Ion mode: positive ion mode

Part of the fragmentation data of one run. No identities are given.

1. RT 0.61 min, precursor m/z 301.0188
<peak_mz>123.0366 127.0724 131.0887 168.0740 171.1014 185.0806 186.0901 211.0546 219.0444 220.2784 221.0582 222.0625 223.0549 277.0169 283.1323 284.1621 299.1446 301.0156</peak_mz>
<y>3 4 4 3 5 38 46 3 5 3 100 12 17 4 4 4 11 19</y>

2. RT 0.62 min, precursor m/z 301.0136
<peak_mz>110.0582 139.0047 141.0370 157.0824 177.0600 184.0747 185.0796 186.0899 187.0891 204.0322 219.0443 221.0587 222.0618 223.0612 281.0453 283.1125 299.1537 301.0177</peak_mz>
<y>4 3 4 7 3 3 18 41 5 6 6 100 8 15 3 6 6 19</y>

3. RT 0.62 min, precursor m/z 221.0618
<peak_mz>95.0470 107.0469 116.0182 127.0396 137.0244 137.0604 147.1153 149.0085 157.0804 160.9765 162.0878 167.0674 167.1073 184.0688 185.0815 186.0882 187.0763 211.0514</peak_mz>
<y>13 11 15 13 12 14 13 17 13 15 16 20 17 12 85 100 15 17</y>

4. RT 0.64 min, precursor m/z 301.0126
<peak_mz>108.0667 135.0417 140.0353 169.0597 170.0642 185.0805 186.0882 187.0991 204.0343 213.0847 221.0577 222.0517 222.0664 223.0501 252.0703 299.1050 299.1452 301.0162</peak_mz>
<y>13 5 5 12 9 36 84 9 7 5 100 6 7 19 5 7 5 18</y>

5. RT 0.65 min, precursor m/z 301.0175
<peak_mz>99.0559 108.0644 170.0582 184.0684 185.0835 186.0899 204.0307 211.1485 219.0470 221.0587 222.0624 223.0571 238.0811 239.0898 263.1184 283.0988 299.1494 301.0168</peak_mz>
<y>2 3 3 3 17 26 7 3 4 100 15 15 2 2 2 2 4 7</y>

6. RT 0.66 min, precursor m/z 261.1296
<peak_mz>81.0677 93.0354 102.0528 133.0263 135.0830 163.0624 170.9969 171.0471 174.1024 185.0462 186.0676 225.0751 227.1314 239.0591 241.1508 243.0685 243.1415 261.1329</peak_mz>
<y>6 6 7 6 6 7 6 10 6 9 9 7 6 13 6 11 8 100</y>

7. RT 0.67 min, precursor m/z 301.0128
<peak_mz>87.0452 145.9525 159.0737 168.0539 169.0585 184.0741 185.0808 186.0902 186.1371 195.9695 204.0289 219.0431 221.0582 222.0612 223.0538 224.0569 299.1428 301.0138</peak_mz>
<y>3 4 4 5 4 6 20 48 4 4 5 7 100 14 23 4 7 11</y>

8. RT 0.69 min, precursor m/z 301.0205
<peak_mz>143.1502 157.0835 166.0612 167.0441 169.0594 178.0412 179.0657 184.0709 185.0833 186.0885 187.0851 219.0461 221.0573 222.0585 223.0513 288.9935 299.1108 299.1540</peak_mz>
<y>4 9 4 5 5 4 4 4 38 56 9 7 100 14 23 4 5 10</y>

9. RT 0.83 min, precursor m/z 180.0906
<peak_mz>85.0633 100.0328 118.0460 125.0950 135.0571 143.1093 144.0620 145.0015 150.0610 155.0297 162.0798 163.0788 167.0795 171.0451 171.0849 173.0478 173.0841 180.0900</peak_mz>
<y>7 7 5 7 6 15 7 6 6 6 12 6 5 6 100 7 5 28</y>

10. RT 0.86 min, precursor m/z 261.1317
<peak_mz>130.0981 143.1088 164.0758 171.0822 172.0956 180.0899 180.9910 181.0511 181.0930 187.0053 188.9634 189.0561 193.0631 199.0397 203.0630 209.0745 242.1358 261.1319</peak_mz>
<y>3 14 3 33 4 43 3 4 3 3 3 4 3 3 3 3 4 100</y>

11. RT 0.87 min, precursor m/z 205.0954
<peak_mz>99.0782 118.0625 126.0588 130.0745 132.0463 132.0833 139.1140 145.0806 146.0603 151.0734 159.0849 165.0484 186.1077 187.0789 188.0715 189.0766 194.8604 195.0874</peak_mz>
<y>7 16 10 6 8 13 8 5 26 11 7 7 10 21 100 6 5 7</y>

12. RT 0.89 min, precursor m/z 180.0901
<peak_mz>96.9921 97.0223 107.0857 119.0507 123.0056 123.0394 125.0987 129.0199 130.0814 133.0278 135.1085 145.0482 155.0419 157.0728 162.0795 165.9467 171.0838 180.0909</peak_mz>
<y>6 7 4 7 5 4 11 4 4 9 3 5 4 6 21 7 100 29</y>

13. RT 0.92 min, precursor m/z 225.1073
<peak_mz>99.0409 110.0682 118.0453 130.0709 139.0749 149.0753 153.0924 165.1236 171.0795 172.9832 173.1345 180.0910 185.0471 185.9841 186.1090 199.0586 205.0798 225.1090</peak_mz>
<y>5 6 7 6 8 6 7 6 8 7 7 8 6 12 6 6 6 100</y>

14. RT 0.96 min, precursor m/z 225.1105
<peak_mz>85.0673 100.9406 113.1186 114.0933 118.0461 121.0208 138.0882 143.1013 157.0714 162.0796 179.0830 181.0485 181.1271 193.8531 196.0921 217.0645 223.0739 225.1112</peak_mz>
<y>8 6 8 8 7 6 7 8 7 9 7 5 8 6 6 7 6 100</y>

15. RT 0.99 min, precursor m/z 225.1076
<peak_mz>94.0717 95.0846 108.0312 114.0935 123.0825 128.0224 131.0775 141.0875 150.1330 154.9369 158.9926 163.0311 169.0276 169.9489 175.0326 178.0773 209.1479 225.1099</peak_mz>
<y>5 5 6 12 9 4 4 6 4 6 6 4 4 7 5 11 4 100</y>

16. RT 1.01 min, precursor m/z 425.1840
<peak_mz>107.0849 135.0453 181.0795 182.0797 183.1003 186.0851 209.1556 223.0985 225.1094 264.0510 265.0644 265.1348 282.0883 291.0744 293.1074 326.1821 353.0873 425.1806</peak_mz>
<y>6 7 11 6 10 9 8 10 24 11 14 10 6 7 10 6 10 100</y>

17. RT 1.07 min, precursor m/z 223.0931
<peak_mz>93.0517 99.0484 129.0398 134.0990 136.9341 154.0944 163.0603 164.0159 165.1011 173.0110 177.9459 177.9799 179.0842 203.1126 204.0671 207.0646 211.0165 223.0952</peak_mz>
<y>8 10 16 10 10 9 11 10 10 9 9 8 20 12 13 13 12 100</y>

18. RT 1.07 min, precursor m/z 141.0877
<peak_mz>81.0350 81.0673 85.0663 92.0593 95.0836 97.0643 98.0685 108.0306 112.0303 113.0804 113.0967 117.0355 118.0481 121.0482 123.0797 124.0821 138.0472 141.0897</peak_mz>
<y>6 5 6 5 11 67 5 6 6 8 11 5 8 4 33 8 11 100</y>

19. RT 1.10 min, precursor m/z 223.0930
<peak_mz>105.0088 113.0610 122.0660 127.0800 147.0788 167.1082 170.0736 175.0281 182.1249 187.0971 188.0969 190.0440 205.0889 205.1223 207.0955 211.0766 214.1288 223.0947</peak_mz>
<y>9 6 7 9 8 8 8 7 9 6 7 10 16 6 8 9 12 100</y>

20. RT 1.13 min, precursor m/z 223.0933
<peak_mz>102.0533 110.0240 118.0871 125.1085 143.0554 145.0665 161.0983 161.1297 162.0606 165.0931 177.0513 186.0548 193.0627 196.1279 204.1299 213.0856 217.0588 223.0951</peak_mz>
<y>4 4 3 4 4 3 3 4 3 8 5 3 4 4 4 4 3 100</y>

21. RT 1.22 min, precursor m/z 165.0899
<peak_mz>84.9569 85.0621 95.0861 107.0861 112.0314 116.9588 120.0845 123.0803 131.9631 137.0908 139.0507 147.0827 148.1128 149.1007 154.0558 155.0284 155.1128 165.0899</peak_mz>
<y>8 5 6 6 8 5 4 100 5 11 8 16 15 9 6 6 5 36</y>

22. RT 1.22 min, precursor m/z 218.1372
<peak_mz>91.0528 99.0437 107.0800 110.0313 143.0270 155.1084 156.1092 157.0146 165.0891 166.0980 172.0624 183.1028 184.1051 185.0768 190.9565 195.0198 201.1112 218.1357</peak_mz>
<y>9 13 7 9 8 17 8 11 8 7 15 100 22 7 10 7 37 13</y>

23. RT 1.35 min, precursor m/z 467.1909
<peak_mz>127.0398 136.9258 206.0675 223.0924 224.0060 227.0875 237.1081 245.0366 247.1488 263.0873 267.1198 270.0959 335.1044 364.1211 366.1848 394.1424 465.1482 467.1868</peak_mz>
<y>6 7 6 15 7 10 6 8 8 12 13 8 8 8 8 7 9 100</y>

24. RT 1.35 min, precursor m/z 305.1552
<peak_mz>100.9954 110.0762 145.0641 147.0368 165.0385 166.0362 167.1057 181.0491 187.0768 191.0682 200.1836 205.1282 237.0890 249.1344 263.0954 298.0711 303.0856 305.1538</peak_mz>
<y>7 12 9 14 5 8 11 15 6 8 8 6 8 6 9 6 6 100</y>

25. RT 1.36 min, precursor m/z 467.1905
<peak_mz>136.0073 144.0803 206.8846 223.0959 225.1084 229.1051 240.1309 247.0474 249.1171 253.0889 262.1725 265.0990 266.1023 267.1205 283.1864 301.0939 330.1102 467.1851</peak_mz>
<y>5 5 5 14 7 5 5 7 6 5 6 4 5 16 6 5 5 100</y>

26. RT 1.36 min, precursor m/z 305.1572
<peak_mz>120.0613 121.0616 125.0955 130.9423 137.0547 156.0403 179.1051 190.9628 197.0617 199.0798 212.1142 221.0896 235.1278 263.1044 271.1611 303.0907 303.1287 305.1592</peak_mz>
<y>6 4 6 5 8 9 4 4 6 10 6 7 5 5 5 12 6 100</y>

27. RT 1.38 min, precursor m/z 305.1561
<peak_mz>116.0643 120.0632 131.0027 135.0085 137.0590 145.0794 179.0322 183.0042 193.0848 205.1289 213.0814 250.9491 256.1242 263.0843 288.1386 290.0977 303.0663 305.1580</peak_mz>
<y>5 3 4 5 11 4 4 6 4 5 4 5 5 4 3 4 4 100</y>

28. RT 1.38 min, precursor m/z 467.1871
<peak_mz>174.0721 177.0584 199.0694 209.0793 223.0928 225.1097 263.0837 265.1064 265.1393 267.0774 267.1205 268.1645 303.0750 305.1015 337.1199 388.6519 413.9559 455.9911</peak_mz>
<y>42 28 25 23 77 100 35 24 27 23 85 27 23 27 37 33 32 23</y>

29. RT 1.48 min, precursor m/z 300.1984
<peak_mz>89.0615 101.0687 133.0825 177.1092 183.0967 202.0695 205.1142 216.9947 223.0969 228.0743 248.1291 256.0537 257.0275 265.1528 267.1559 281.0361 283.1731 284.1692</peak_mz>
<y>12 7 18 10 14 10 9 9 8 8 11 10 9 8 11 10 100 13</y>

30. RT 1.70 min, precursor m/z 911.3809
<peak_mz>175.0655 257.9734 265.1414 290.9545 339.1358 363.1070 395.1786 448.2117 453.1500 461.1853 462.2318 463.2468 467.1849 467.4305 468.1910 533.8917 617.1039 643.1783</peak_mz>
<y>7 5 10 6 6 6 5 7 8 7 9 5 100 8 35 7 6 7</y>

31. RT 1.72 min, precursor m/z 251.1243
<peak_mz>89.0596 95.0484 107.0802 125.0961 155.0476 158.9932 163.0301 166.9852 169.9888 191.0219 197.1229 206.0692 211.0514 213.0790 215.1277 233.0705 243.0766 251.1227</peak_mz>
<y>6 6 6 5 5 5 5 6 5 5 7 5 7 6 5 5 7 100</y>

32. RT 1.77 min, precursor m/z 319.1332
<peak_mz>99.0461 114.1024 123.0889 137.1008 138.1007 140.0473 153.0590 167.1093 173.1308 187.0643 203.1394 253.0843 261.1306 265.1479 266.0893 283.1285 301.1654 303.1356</peak_mz>
<y>59 43 54 93 50 48 48 67 43 59 46 46 100 54 70 61 50 48</y>

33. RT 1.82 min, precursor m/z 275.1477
<peak_mz>75.0636 121.0592 122.0373 153.0497 179.0836 181.1330 185.0958 193.0322 195.0937 197.1297 200.1713 204.1027 206.0948 223.1250 229.0810 241.0991 267.1072 275.1486</peak_mz>
<y>8 15 10 6 9 9 7 8 6 8 9 6 10 7 13 9 7 100</y>

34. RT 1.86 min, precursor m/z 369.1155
<peak_mz>82.0734 87.0388 120.0756 167.0699 183.0522 193.0797 195.0753 197.1106 206.0660 247.0432 251.0922 259.0760 266.1078 268.0769 277.1639 280.1243 292.1137 369.1165</peak_mz>
<y>4 4 5 5 4 4 5 7 5 6 6 10 4 5 5 5 5 100</y>

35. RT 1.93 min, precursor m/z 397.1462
<peak_mz>167.0706 209.0774 210.0808 214.1180 218.0978 234.0913 246.0996 250.0919 263.1027 264.1440 300.1055 321.0988 333.1622 351.1210 379.1983 395.1295 395.1656 397.1502</peak_mz>
<y>16 53 14 7 7 12 8 8 7 7 7 7 7 7 7 23 8 100</y>

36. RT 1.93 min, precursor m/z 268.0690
<peak_mz>86.0610 99.0455 136.0370 145.0967 150.0621 153.0183 161.1485 167.0702 179.0678 181.0903 189.0194 189.1220 191.1098 200.1565 202.0588 223.1126 232.0825 249.1192</peak_mz>
<y>68 79 79 88 74 68 100 88 76 91 74 100 94 76 94 76 76 97</y>

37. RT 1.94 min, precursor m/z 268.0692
<peak_mz>126.0520 136.9313 163.0785 169.0844 175.1145 181.0803 182.1026 186.0579 186.0816 186.1246 188.9927 208.0695 209.1222 211.0870 237.1083 249.0709 253.1605 259.0653</peak_mz>
<y>100 64 83 53 69 83 75 89 61 64 58 53 78 67 75 69 75 81</y>

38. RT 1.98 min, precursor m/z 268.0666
<peak_mz>89.0605 101.0463 111.0881 115.0264 115.0367 125.0577 133.0923 140.0677 153.0752 176.0721 181.0453 183.0637 191.0567 192.0736 209.0833 221.1236 235.0554 249.1154</peak_mz>
<y>41 45 61 92 100 76 51 61 55 51 43 49 41 51 65 45 41 59</y>

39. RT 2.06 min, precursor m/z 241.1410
<peak_mz>89.0638 111.0791 123.0792 149.1355 171.1007 179.1279 183.1015 189.1142 195.0531 198.0898 205.0867 207.1054 212.0739 220.0812 221.1035 223.1127 232.1118 241.1377</peak_mz>
<y>7 5 5 8 5 4 5 4 6 6 5 6 6 5 6 11 7 100</y>

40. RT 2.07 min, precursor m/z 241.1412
<peak_mz>86.0964 91.0531 95.0516 117.0965 125.0615 137.0918 140.0878 149.0971 159.0799 163.0662 177.0884 178.0873 183.0964 211.1315 213.0735 223.0945 223.1597 241.1381</peak_mz>
<y>4 5 7 5 4 5 8 13 5 6 4 4 4 6 6 4 7 100</y>

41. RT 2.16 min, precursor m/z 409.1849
<peak_mz>126.0886 149.0530 165.0899 178.0531 183.0886 210.0959 280.1581 287.0829 289.1408 307.1042 320.1393 331.0970 331.8013 391.1910 392.1936 396.1947 407.1939 409.1874</peak_mz>
<y>3 2 3 3 3 2 3 2 3 3 3 3 3 24 6 3 5 100</y>

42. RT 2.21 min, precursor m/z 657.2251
<peak_mz>108.0442 123.0778 156.0107 157.0102 158.0040 165.1371 207.1414 271.0294 271.0710 272.0331 273.0264 305.1048 323.1446 387.1986 401.2149 410.1747 502.1520 569.2037</peak_mz>
<y>3 4 25 6 5 3 4 100 5 18 11 3 3 4 3 5 3 3</y>

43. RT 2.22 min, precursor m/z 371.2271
<peak_mz>89.0588 90.0616 133.0869 143.0788 177.1080 199.0728 207.1391 221.1422 233.1026 239.1452 283.1841 296.0755 298.1006 299.6767 337.1287 369.1857 369.2202 371.2313</peak_mz>
<y>68 10 100 7 24 8 19 8 8 12 11 9 7 7 9 13 11 87</y>

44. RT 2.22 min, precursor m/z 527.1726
<peak_mz>159.0821 216.0948 220.0651 267.1523 269.1445 271.0293 281.1359 283.1494 284.1521 286.1262 307.1547 316.1340 329.0830 359.0997 363.1419 465.1807 517.2320 527.1763</peak_mz>
<y>8 7 10 25 7 20 21 26 11 8 8 8 18 7 10 7 9 100</y>

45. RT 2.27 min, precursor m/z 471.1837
<peak_mz>168.0729 185.0430 205.0873 232.0673 234.0845 243.0814 259.0719 260.0845 267.1187 268.0789 277.1121 283.1563 350.1298 441.1718 442.1870 469.1685 469.2254 471.1848</peak_mz>
<y>2 3 4 3 15 3 3 2 2 2 2 3 3 2 3 22 2 100</y>

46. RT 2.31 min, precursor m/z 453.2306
<peak_mz>177.0543 186.0620 186.1023 194.9891 225.1103 239.1233 251.0892 255.1179 281.1332 332.1508 381.1540 425.1122 426.0645 435.2216 436.2235 451.1854 451.2213 453.2324</peak_mz>
<y>8 8 6 6 13 8 7 6 8 7 7 7 6 20 12 8 11 100</y>

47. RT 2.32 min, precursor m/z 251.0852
<peak_mz>85.0296 105.0741 109.0652 141.0622 143.1054 144.0786 167.0645 168.0897 174.0829 177.0094 183.0641 185.0458 215.1429 216.0566 227.0724 235.1242 242.0745 247.1281</peak_mz>
<y>30 36 36 32 50 36 52 48 55 50 36 32 32 45 100 32 42 42</y>

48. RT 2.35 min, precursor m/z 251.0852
<peak_mz>98.9732 119.0843 121.0458 159.0687 163.0903 170.9965 173.0153 173.0648 191.0500 192.1069 193.0597 197.0638 222.1424 224.0706 228.0662 233.1167 234.1465 251.0833</peak_mz>
<y>13 16 19 21 19 14 20 14 13 15 17 13 15 14 12 13 13 100</y>

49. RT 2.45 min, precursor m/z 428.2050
<peak_mz>104.1068 105.1083 127.0417 133.0895 149.0565 177.1109 184.0720 185.0586 224.0882 239.1507 245.1324 265.1408 296.1667 384.1717 409.1704 410.1913 426.2059 428.2052</peak_mz>
<y>16 4 4 5 3 6 47 4 3 3 3 4 4 3 3 4 4 100</y>

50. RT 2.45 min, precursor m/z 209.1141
<peak_mz>85.0620 95.0845 99.0447 105.0690 123.0798 125.0950 125.1177 129.0609 133.0928 137.0589 139.0622 149.1317 151.0719 151.1110 167.0341 187.0777 191.1379 209.1122</peak_mz>
<y>4 9 10 8 5 7 4 6 6 6 7 5 4 6 4 5 6 100</y>

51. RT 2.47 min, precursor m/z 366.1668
<peak_mz>149.0545 150.0672 175.0440 184.0867 194.9949 196.0838 208.0754 209.1185 210.0674 211.0641 213.1103 234.1236 235.1275 239.1378 249.0795 349.1728 359.2003 366.1671</peak_mz>
<y>4 14 2 4 3 3 3 3 2 2 2 100 10 3 3 3 2 5</y>

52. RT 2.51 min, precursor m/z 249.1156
<peak_mz>112.0359 131.0844 139.0504 141.0771 152.0547 153.0695 159.0794 161.0929 162.0731 170.0586 183.0756 185.0751 188.9969 190.8702 201.0923 231.1024 247.0910 249.1137</peak_mz>
<y>4 4 6 5 4 4 4 7 7 5 4 4 7 5 4 4 4 100</y>

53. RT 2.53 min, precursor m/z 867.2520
<peak_mz>143.0835 156.0104 195.1004 236.1299 249.1115 267.1206 268.1268 285.0214 286.0231 287.0172 288.0127 332.1564 401.1734 419.1207 499.7008 572.2259 605.2239 606.2184</peak_mz>
<y>7 34 6 5 29 12 10 100 15 39 7 5 6 5 7 5 9 6</y>

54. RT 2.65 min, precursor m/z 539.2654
<peak_mz>137.0618 153.0564 181.0469 182.0494 219.0985 243.1572 265.1421 277.0705 279.1152 281.0995 281.1360 283.1487 295.1477 307.1501 343.1017 481.2637 482.2706 539.2669</peak_mz>
<y>9 4 44 8 6 7 5 5 8 6 14 21 5 6 11 18 6 100</y>

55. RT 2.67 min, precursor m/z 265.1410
<peak_mz>87.0434 118.0560 127.0383 127.0793 147.0819 163.0808 172.0352 173.1271 175.1086 181.0828 185.1334 186.0439 191.1075 207.0983 226.0978 237.1078 249.1429 265.1416</peak_mz>
<y>4 5 7 4 7 3 3 3 4 4 4 4 7 4 4 3 4 100</y>

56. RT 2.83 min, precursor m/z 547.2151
<peak_mz>131.0538 137.0575 181.1237 191.1102 267.1575 285.1298 286.1453 305.1343 307.1477 319.1144 323.1451 347.1705 531.2883 544.2098 544.7095 545.1978 545.2493 547.2139</peak_mz>
<y>2 6 4 2 3 11 2 4 5 3 2 3 2 2 10 7 2 100</y>

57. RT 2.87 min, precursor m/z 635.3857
<peak_mz>87.0450 89.0601 133.0854 175.0981 177.1115 181.0513 219.1220 221.1393 265.1654 305.1411 307.1548 309.1644 309.1878 337.1646 351.2214 353.1917 591.3580 635.3865</peak_mz>
<y>8 42 62 5 30 4 5 10 9 5 5 7 8 7 5 9 7 100</y>

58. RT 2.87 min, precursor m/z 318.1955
<peak_mz>80.0546 83.0479 89.0583 99.0441 102.0681 109.0621 124.0816 125.0300 133.0849 137.0578 155.0967 167.0299 177.1133 181.0529 221.1376 222.1249 239.1464 283.1602</peak_mz>
<y>19 5 83 12 13 7 21 7 100 7 12 9 20 8 6 8 6 9</y>

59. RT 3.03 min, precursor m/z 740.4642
<peak_mz>89.0582 133.0849 137.0600 163.0707 167.0710 177.1156 221.1145 309.1440 367.1940 383.1982 407.1864 409.1919 482.2393 517.1475 723.4383 725.4549 738.3171 740.4664</peak_mz>
<y>12 29 12 10 9 18 9 9 9 14 10 13 9 8 28 14 9 100</y>

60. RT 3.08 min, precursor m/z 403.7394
<peak_mz>89.0601 133.0846 144.0767 166.0878 177.1127 188.1040 199.1262 210.1140 232.1259 243.1537 276.1571 277.0936 298.1733 347.1446 375.1419 395.2202 395.7295 401.1183</peak_mz>
<y>64 100 41 51 32 55 20 43 26 19 34 25 15 17 25 42 22 29</y>

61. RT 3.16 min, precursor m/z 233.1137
<peak_mz>84.9622 99.0419 109.0246 123.0776 131.0564 137.0988 147.0763 172.0759 174.0955 179.1598 187.0528 196.1384 199.1267 207.0951 212.0717 229.1692 230.0733 233.1137</peak_mz>
<y>3 4 15 4 4 3 12 3 4 5 3 2 3 3 3 4 3 100</y>

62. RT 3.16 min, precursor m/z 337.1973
<peak_mz>113.0568 115.0550 137.0614 165.0863 175.0765 195.0963 217.0392 221.0763 237.0873 249.1147 257.0977 265.0114 267.0892 275.1478 303.1648 319.2075 335.1842 337.1991</peak_mz>
<y>4 3 4 4 4 3 3 3 5 3 4 4 6 4 7 5 12 100</y>

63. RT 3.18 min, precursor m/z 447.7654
<peak_mz>87.0426 89.0590 133.0838 144.0743 155.0986 161.0935 166.0866 177.1121 188.1024 221.1373 232.1294 254.1373 275.1182 276.1554 277.0944 428.2620 439.2480 440.2559</peak_mz>
<y>26 100 49 31 13 13 47 45 41 32 18 24 18 27 21 31 54 21</y>

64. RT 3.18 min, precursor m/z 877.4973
<peak_mz>89.0585 151.0446 164.9874 167.1066 313.1007 319.1722 367.2003 401.1974 475.1394 548.1553 553.2309 572.1845 641.1887 856.5226 873.5286 874.5475 875.4858 877.5001</peak_mz>
<y>2 2 1 2 1 2 2 2 2 1 2 1 1 1 3 2 2 100</y>

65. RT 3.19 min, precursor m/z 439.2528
<peak_mz>89.0591 103.0376 133.0851 134.0900 144.0791 155.0959 166.0898 177.0902 177.1090 188.1009 199.1230 210.1181 221.1357 232.1268 265.1670 428.2647 437.1699 437.2544</peak_mz>
<y>100 12 80 10 41 11 65 11 21 35 29 37 14 22 16 11 11 46</y>

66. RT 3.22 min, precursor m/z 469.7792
<peak_mz>89.0605 133.0851 144.0773 146.0926 166.0890 177.1144 188.0982 199.1264 210.1159 232.1304 233.0672 254.1427 450.2825 459.2912 461.2629 461.7678 467.2592 468.2622</peak_mz>
<y>88 73 53 17 66 35 24 21 51 38 20 19 30 20 64 34 100 34</y>

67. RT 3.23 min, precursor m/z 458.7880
<peak_mz>89.0586 102.0683 124.0813 124.9894 133.0841 144.0767 153.0558 155.0961 166.0888 175.0940 177.1124 188.1024 199.1189 210.1165 216.2337 243.1499 457.1398 457.1722</peak_mz>
<y>81 16 15 13 92 14 13 27 42 18 100 21 21 28 13 16 32 26</y>

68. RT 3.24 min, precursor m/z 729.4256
<peak_mz>134.0915 165.0840 184.0752 189.0930 349.1626 349.1935 367.2030 372.2590 383.3138 387.1734 403.1122 405.1898 421.1698 441.7077 557.2575 600.3024 609.2027 729.4232</peak_mz>
<y>2 3 3 2 3 2 5 2 3 4 2 8 4 3 3 2 3 100</y>

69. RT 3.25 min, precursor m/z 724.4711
<peak_mz>89.0596 133.0856 151.0391 177.1109 182.1250 251.1300 358.2118 365.1609 367.2037 379.2034 382.1892 383.2073 395.2396 409.2235 707.4426 708.4493 722.3107 724.4659</peak_mz>
<y>30 67 32 36 23 24 37 38 49 32 24 30 25 36 26 34 32 100</y>

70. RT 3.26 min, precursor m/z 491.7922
<peak_mz>89.0591 133.0843 166.0889 177.1125 188.1042 210.1135 221.1424 232.1277 254.1419 276.1537 298.1679 472.2940 480.8049 481.8015 483.2805 483.7762 484.2723 489.2710</peak_mz>
<y>100 80 100 46 55 23 17 55 25 25 15 22 46 16 98 37 15 22</y>

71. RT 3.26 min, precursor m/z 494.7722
<peak_mz>89.0595 133.0851 144.0768 166.0864 177.1125 188.1033 210.1167 232.1298 420.2250 461.2669 483.2817 483.7772 484.2812 491.7611 492.2643 492.2939 493.2451 494.7719</peak_mz>
<y>24 22 13 11 12 16 7 12 4 6 10 13 10 15 12 7 10 100</y>

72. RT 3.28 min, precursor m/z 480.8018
<peak_mz>89.0583 102.0690 124.0777 133.0864 144.0776 163.1135 166.0903 177.1134 188.1034 199.1255 207.1028 221.1382 243.1515 254.1410 472.2884 478.2257 479.2464 480.8002</peak_mz>
<y>100 17 11 69 17 12 42 60 32 23 14 56 32 16 14 11 19 11</y>

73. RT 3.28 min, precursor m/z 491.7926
<peak_mz>89.0589 125.0967 133.0849 144.0774 166.0887 177.1133 188.1011 210.1179 254.1461 255.0902 263.1254 284.0898 309.1920 478.2803 480.7993 483.2746 483.7726 489.2446</peak_mz>
<y>100 22 93 21 21 22 87 46 49 18 19 17 19 20 19 62 36 29</y>

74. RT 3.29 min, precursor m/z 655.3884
<peak_mz>232.0619 235.1017 261.0733 311.0942 319.0797 319.1433 365.1896 366.6538 425.2087 458.2486 529.2387 568.8046 649.8402 652.3082 653.3154 653.3570 653.8817 655.3884</peak_mz>
<y>3 3 2 2 3 2 4 2 2 2 2 2 3 2 5 8 3 100</y>
